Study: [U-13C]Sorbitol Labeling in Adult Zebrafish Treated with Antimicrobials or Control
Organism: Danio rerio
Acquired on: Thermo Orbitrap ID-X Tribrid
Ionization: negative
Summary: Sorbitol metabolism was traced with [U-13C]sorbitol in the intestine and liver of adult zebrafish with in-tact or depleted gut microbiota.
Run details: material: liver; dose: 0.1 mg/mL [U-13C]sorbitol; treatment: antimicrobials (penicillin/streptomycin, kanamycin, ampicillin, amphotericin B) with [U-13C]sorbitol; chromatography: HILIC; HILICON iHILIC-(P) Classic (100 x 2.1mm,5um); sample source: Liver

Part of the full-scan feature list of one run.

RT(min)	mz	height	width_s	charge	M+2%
6.02	87.009	8.4e3	4	-	-
6.02	111.020	3.4e3	6	-	-
6.03	253.093	5.3e3	10	-	-
6.03	99.009	3.9e3	4	-	-
6.04	146.082	2.5e4	10	1	-
6.04	124.040	3.8e3	17	-	-
6.04	180.813	3.3e3	11	-	-
6.05	78.919	6.8e4	2	-	-
6.05	162.982	3.7e4	70	-	-
6.05	158.061	5.7e3	16	-	-
6.11	196.073	2.8e4	13	1	-
6.11	171.066	6.1e3	18	-	-
6.14	123.902	6.2e4	6	-	-
6.15	78.919	7.1e4	7	-	-
6.15	121.031	6.4e4	4	-	-
6.15	115.059	4.5e4	7	-	-
6.15	99.020	3.5e3	6	-	-
6.16	157.037	3.1e4	8	-	-
6.16	196.059	6.9e3	9	1	-
6.16	147.030	5.7e3	13	-	-
6.21	124.991	4.8e3	8	-	-
6.21	174.958	3.6e3	5	-	-
6.22	80.917	8.7e4	4	-	-
6.23	78.919	8.4e4	8	-	-
6.25	128.035	2.1e4	10	-	-
6.25	99.008	3.3e3	11	-	-
6.25	163.896	3.3e3	18	-	-
6.27	80.917	8.9e4	4	-	-
6.27	116.074	2.7e4	7	-	-
6.27	142.917	4.2e3	26	-	-
6.27	119.033	4.0e3	3	-	-
6.28	117.075	6.9e4	8	1	-
6.28	198.074	7.9e3	10	-	-
6.28	116.076	4.4e3	7	-	-
6.28	185.076	3.3e3	16	-	-
6.29	89.024	1.1e5	2	-	-
6.29	167.851	8.7e3	32	-	-
6.29	178.815	6.9e3	41	-	-
6.29	147.030	5.1e3	8	-	-
6.29	198.076	4.3e3	10	-	-
